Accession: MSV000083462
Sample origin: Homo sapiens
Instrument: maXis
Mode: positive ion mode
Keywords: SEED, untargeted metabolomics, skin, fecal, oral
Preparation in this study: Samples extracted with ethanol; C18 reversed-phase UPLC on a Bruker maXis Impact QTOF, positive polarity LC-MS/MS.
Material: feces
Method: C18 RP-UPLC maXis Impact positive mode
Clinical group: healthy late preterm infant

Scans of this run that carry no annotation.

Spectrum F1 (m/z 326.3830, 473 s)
30-100%: [326.384]
10-30%: [186.224]
0-10%: [184.208 187.227]

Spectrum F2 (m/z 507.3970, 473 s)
30-100%: [341.310]
10-30%: [131.072 342.313]
0-10%: [75.049 81.071 89.062 95.088 97.103 109.105 123.119 149.082 151.149 249.263 342.178 343.320 415.347 471.372 504.337 504.393 504.838 505.316 505.348]

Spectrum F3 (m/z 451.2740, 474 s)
30-100%: [451.272]
10-30%: [133.088]
0-10%: [71.088 85.107 89.063 109.103 121.103 151.101 177.117 205.160 239.148 261.187 341.313 395.211 449.286]

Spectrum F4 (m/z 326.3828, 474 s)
30-100%: [326.383]
10-30%: [186.225]
0-10%: [184.206 187.228]

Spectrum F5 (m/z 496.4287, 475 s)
30-100%: [89.063 133.088]
10-30%: [105.036 109.103 125.098 135.116 154.091 177.116 197.230 273.180 283.184 284.189 331.222 441.323 479.401]

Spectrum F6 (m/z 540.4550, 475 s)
30-100%: [89.062 133.087 177.115 327.206]
10-30%: [95.084 117.091 141.165 149.137 175.137 189.167 197.231 221.140 255.160 283.184 313.204 537.363]

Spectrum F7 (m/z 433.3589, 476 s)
30-100%: [341.310]
10-30%: [81.072 95.089 109.103 123.119 137.133 311.299 339.296 342.315]
0-10%: [83.088 85.103 89.061 97.104 111.119 121.102 131.071 135.118 151.148 179.182 249.263 312.298 415.348]

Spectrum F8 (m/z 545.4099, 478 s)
30-100%: [545.410]
0-10%: [89.061 109.104 117.094 133.090 329.213 337.109 447.302 505.342 542.343 543.331 543.396]

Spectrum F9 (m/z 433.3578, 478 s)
30-100%: [311.299 341.310]
10-30%: [95.087 97.103 109.104 123.119 312.305 339.296 342.312]
0-10%: [69.073 81.073 83.088 107.087 111.119 124.121 131.076 135.118 137.135 149.134 249.263 415.346 430.399]

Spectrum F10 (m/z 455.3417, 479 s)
30-100%: [455.342]
10-30%: [453.326]
0-10%: [109.103 121.102 135.122 145.102 147.119 149.061 149.132 159.122 177.121 191.178 203.149 239.149 271.157 439.367]

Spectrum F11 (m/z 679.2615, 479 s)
30-100%: [337.109 365.141]
10-30%: [366.145 677.490]
0-10%: [338.113 367.148]

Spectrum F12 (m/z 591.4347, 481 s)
30-100%: [411.368 589.437]
10-30%: [412.371]
0-10%: [81.072 413.376 429.380]

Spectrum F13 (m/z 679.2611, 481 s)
30-100%: [337.109 365.141 677.491]
10-30%: [366.145]
0-10%: [338.112 367.147]

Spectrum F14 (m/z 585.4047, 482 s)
30-100%: [585.406]
0-10%: [85.105 89.062 93.074 107.088 121.067 133.088 147.051 163.078 165.092 177.115 289.258 301.128 333.285 334.288 371.235 411.363 415.280 558.022 571.427 583.322 583.388]

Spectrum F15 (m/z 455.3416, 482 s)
30-100%: [455.342]
0-10%: [89.060 109.103 119.087 121.103 123.119 133.104 135.119 149.061 159.119 161.131 175.149 193.163 211.153 223.051 395.294 404.345 421.353 437.346 439.362 452.329 453.333]

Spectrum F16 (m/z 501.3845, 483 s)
30-100%: [499.383 501.383]
0-10%: [107.088 165.095 289.261 498.372]

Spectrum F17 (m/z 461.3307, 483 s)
30-100%: [458.360 461.331]
0-10%: [107.086 131.087 133.100 135.082 135.120 159.122 161.133 163.149 176.152 197.137 293.141 333.170 422.354 423.355 440.368 457.358 459.362]

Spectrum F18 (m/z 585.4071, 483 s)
30-100%: [585.407]
10-30%: [583.395]
0-10%: [85.104 89.061 133.089 165.093 177.114 221.140 289.257 301.135 333.285 395.213 403.231 415.282 432.279 558.030 571.426 582.380 583.217]

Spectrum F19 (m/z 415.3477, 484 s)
30-100%: [413.330]
10-30%: [95.088 109.104]
0-10%: [75.047 81.073 83.089 110.108 111.118 123.119 131.073 151.148 223.051 249.261 341.305 415.342]

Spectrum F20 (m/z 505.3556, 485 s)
30-100%: [505.357]
10-30%: [502.390]
0-10%: [105.035 109.103 133.090 156.079 337.163 338.167 341.314 377.189 503.334 503.389]

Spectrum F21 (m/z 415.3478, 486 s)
30-100%: [413.329]
10-30%: [95.086]
0-10%: [75.049 81.070 83.087 97.103 109.102 110.106 121.103 123.119 131.073 147.111 159.120 223.053 249.261 341.312]

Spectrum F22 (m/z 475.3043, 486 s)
30-100%: [251.050 307.113 363.176]
10-30%: [252.054 308.116 364.181]
0-10%: [139.004 147.118 309.123 365.181 419.243 420.242 472.339 473.340 475.302]

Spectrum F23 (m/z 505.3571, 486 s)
30-100%: [505.357]
10-30%: [502.385]
0-10%: [131.072 156.079 215.095 337.167 341.307 355.327 377.198 501.391 502.336 503.342 503.388]

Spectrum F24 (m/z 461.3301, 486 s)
30-100%: [461.330]
10-30%: [458.357]
0-10%: [95.086 107.088 109.105 123.119 127.115 133.102 135.118 149.137 175.150 293.140 422.354 441.374 459.363]

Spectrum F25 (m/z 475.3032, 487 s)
30-100%: [251.049 307.114 363.176]
10-30%: [252.053 308.117 364.178 472.335]
0-10%: [109.103 139.004 147.119 157.015 175.018 185.010 203.017 269.066 309.119 365.185 419.241 473.340]

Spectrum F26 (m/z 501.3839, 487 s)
30-100%: [499.384 501.383]
0-10%: [121.066 165.089 355.322 441.213 442.220 497.289 498.284 498.370 499.286]

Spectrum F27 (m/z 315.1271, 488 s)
30-100%: [105.036 149.062]
10-30%: [150.066]
0-10%: [106.039]

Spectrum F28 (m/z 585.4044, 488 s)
30-100%: [583.402 583.903 585.405]
0-10%: [133.088 337.109 355.083 463.216 558.027 582.767 583.278 583.796]

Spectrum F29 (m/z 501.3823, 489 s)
30-100%: [499.383 501.383]
0-10%: [442.216 443.232 498.286 498.368 499.286]

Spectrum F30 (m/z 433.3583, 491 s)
30-100%: [341.310]
10-30%: [95.089 109.105 342.314]
0-10%: [81.073 83.088 85.103 97.103 111.118 121.103 123.119 131.072 137.132 149.080 151.151 165.166 249.262 285.285 415.349]

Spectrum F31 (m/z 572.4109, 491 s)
30-100%: [117.092 175.135 261.112 337.108 365.143 389.256 447.297 505.347 563.383 569.406 570.407]
10-30%: [99.082 133.088 157.127 191.110 233.058 317.111 331.210 397.351 429.290 569.337 572.419]

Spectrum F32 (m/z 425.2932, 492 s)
30-100%: [425.293]
10-30%: [152.997 180.993]
0-10%: [121.101 161.137 162.982 199.004 203.183]

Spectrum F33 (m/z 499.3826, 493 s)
30-100%: [441.217 497.279 497.367 499.381]
10-30%: [385.153]
0-10%: [95.086 149.136 269.140 381.280 442.216 467.356 468.358]

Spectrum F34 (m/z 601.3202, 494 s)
30-100%: [315.101 601.320]
10-30%: [179.070 259.037 471.182 499.249 527.246 545.256]
0-10%: [159.021 177.031 197.082 241.027 260.040 316.104 427.192 443.185 445.202 472.183 500.253 501.266 528.249 546.259]

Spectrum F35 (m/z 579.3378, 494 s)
30-100%: [180.992 235.003 262.998]
10-30%: [199.002 244.988 264.003 319.062]
0-10%: [152.997 162.981 191.013 216.991 219.008 236.007 237.055 275.072 281.010 291.066 293.119 337.073 375.125 393.137 449.201]

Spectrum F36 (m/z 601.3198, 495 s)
30-100%: [315.101 601.320]
10-30%: [179.070 259.037 499.250 527.246 545.256]
0-10%: [177.031 197.081 215.047 260.040 316.104 369.112 427.190 443.186 445.202 471.183 472.186 500.254 501.265 528.249 546.260]

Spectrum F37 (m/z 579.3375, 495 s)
30-100%: [180.992 235.003 262.998]
10-30%: [244.988 264.002 319.062]
0-10%: [152.997 162.981 191.012 199.003 216.992 219.008 236.007 237.056 275.070 281.009 291.067 293.119 337.072 375.125 393.137 449.199]

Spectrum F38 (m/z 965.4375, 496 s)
30-100%: [965.438]
10-30%: [357.073]
0-10%: [89.062 133.088 147.049 177.115 285.016 286.014 355.074 356.076 358.077 359.071 601.317 602.321 945.467 951.643 961.483 962.478 962.657 963.492 963.562 963.625]

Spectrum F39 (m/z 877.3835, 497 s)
30-100%: [877.384]
0-10%: [133.088 147.049 177.115 285.013 287.012 355.074 356.075 357.073 358.070 359.071 874.422 875.425]

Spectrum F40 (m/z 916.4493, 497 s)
30-100%: [355.074 601.319]
10-30%: [356.074 602.323]
0-10%: [133.088 147.049 177.114 315.102 357.073 358.075 373.087 527.246 545.256 603.326 916.457]

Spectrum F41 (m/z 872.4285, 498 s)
30-100%: [355.074 356.075]
10-30%: [133.088 357.072 872.428]
0-10%: [89.062 145.068 147.049 177.114 189.097 191.076 235.101 285.015 299.065 358.073 373.085 374.086 397.125 541.308 855.402]

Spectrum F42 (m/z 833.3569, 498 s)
30-100%: [833.357]
0-10%: [89.062 133.088 147.050 177.115 285.012 286.012 355.074 356.075 357.072 358.073 359.071 830.404]

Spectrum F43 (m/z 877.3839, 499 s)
30-100%: [877.384]
0-10%: [89.062 133.088 147.048 177.113 285.012 355.074 356.075 357.073 358.071 359.069 375.084 874.430 875.422 875.587]

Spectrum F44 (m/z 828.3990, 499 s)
30-100%: [355.074 356.075]
10-30%: [147.049 357.072]
0-10%: [89.062 133.088 145.069 177.114 189.095 191.076 195.052 235.103 285.013 286.014 299.067 358.074 373.084 374.084 397.122 497.286 828.400]

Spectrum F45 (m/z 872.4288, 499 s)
30-100%: [355.074 356.076]
10-30%: [133.088 147.050 357.072]
0-10%: [89.062 145.069 177.114 189.097 191.076 195.054 285.014 358.072 373.082 374.087 397.123 541.312 872.425]

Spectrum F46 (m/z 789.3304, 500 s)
30-100%: [789.330]
0-10%: [133.088 147.049 285.013 286.015 355.074 356.076 357.072 358.073 359.070]

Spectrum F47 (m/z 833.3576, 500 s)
30-100%: [833.357]
0-10%: [89.062 133.088 147.048 191.075 285.010 287.009 355.074 356.075 357.073 358.073 359.071 375.085 830.407]

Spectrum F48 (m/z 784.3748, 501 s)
30-100%: [355.074 356.075]
10-30%: [147.049 285.012 357.072]
0-10%: [89.062 133.088 145.070 177.113 189.096 191.076 195.053 207.107 299.066 358.073 373.085 374.085 397.122 399.106 453.258 784.372]

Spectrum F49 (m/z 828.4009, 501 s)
30-100%: [355.074 356.075]
10-30%: [147.049 357.073]
0-10%: [89.062 133.088 145.069 177.115 189.097 191.076 195.050 251.134 285.013 287.011 299.065 358.070 373.086 374.085 497.284 828.405]

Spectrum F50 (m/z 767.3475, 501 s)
30-100%: [355.074 356.075]
10-30%: [147.050 285.012 357.072]
0-10%: [73.050 89.063 119.055 133.088 145.069 177.115 189.098 191.075 195.053 267.005 286.012 287.010 299.064 300.069 303.022 358.077 373.085]

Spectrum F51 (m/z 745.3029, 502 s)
30-100%: [745.303]
0-10%: [147.049 287.010 355.075 356.075 357.072 358.073 359.069]

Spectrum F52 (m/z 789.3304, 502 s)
30-100%: [789.330]
0-10%: [133.087 147.050 184.076 355.073 356.076 357.073 358.073 359.068 375.085]

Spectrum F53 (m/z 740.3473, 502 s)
30-100%: [355.074 356.075]
10-30%: [147.049 285.013 357.073]
0-10%: [89.062 133.088 145.070 148.050 163.081 189.097 191.076 195.052 207.107 286.013 299.064 358.072 373.087 374.085 409.230]

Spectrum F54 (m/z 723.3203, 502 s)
30-100%: [355.074 356.074]
10-30%: [147.050 285.013 357.072]
0-10%: [73.049 89.062 91.059 133.088 145.070 148.050 189.096 191.075 195.052 225.044 286.012 287.010 299.065 300.062 358.070 373.084 374.088]

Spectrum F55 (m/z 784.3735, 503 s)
30-100%: [355.075 356.074]
10-30%: [147.049 357.072]
0-10%: [89.061 133.088 145.070 177.115 184.075 189.097 191.077 195.053 285.012 286.012 299.066 358.072 373.085 374.087 397.124 399.100 453.257 784.373]

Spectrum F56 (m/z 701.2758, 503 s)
30-100%: [701.276]
0-10%: [147.049 356.074 357.072 358.073]

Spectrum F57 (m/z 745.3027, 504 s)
30-100%: [745.303]
0-10%: [147.048 285.013 287.010 355.075 356.075 357.072 358.074 359.073]

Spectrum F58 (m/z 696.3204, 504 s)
30-100%: [355.074 356.074]
10-30%: [147.049 285.012 357.072]
0-10%: [89.061 119.054 133.088 145.070 189.097 191.075 195.053 286.014 287.009 299.065 303.025 358.074 365.204 373.084 374.086]

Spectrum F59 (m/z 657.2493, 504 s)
30-100%: [657.249]
0-10%: [356.074 357.073]

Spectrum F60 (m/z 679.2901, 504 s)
30-100%: [337.109 355.074 365.140]
10-30%: [145.070 147.049 285.012 356.074 357.073 366.145]
0-10%: [73.049 91.059 189.097 191.074 195.051 225.045 286.014 287.015 299.064 303.025 338.113 367.145 373.083]

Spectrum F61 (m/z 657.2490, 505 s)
30-100%: [657.249]
0-10%: [356.074 357.073 358.072]

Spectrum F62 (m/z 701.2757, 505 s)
30-100%: [701.276]
0-10%: [355.075 356.075 357.073 358.071]

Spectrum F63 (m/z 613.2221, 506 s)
30-100%: [613.222]
0-10%: [357.072]
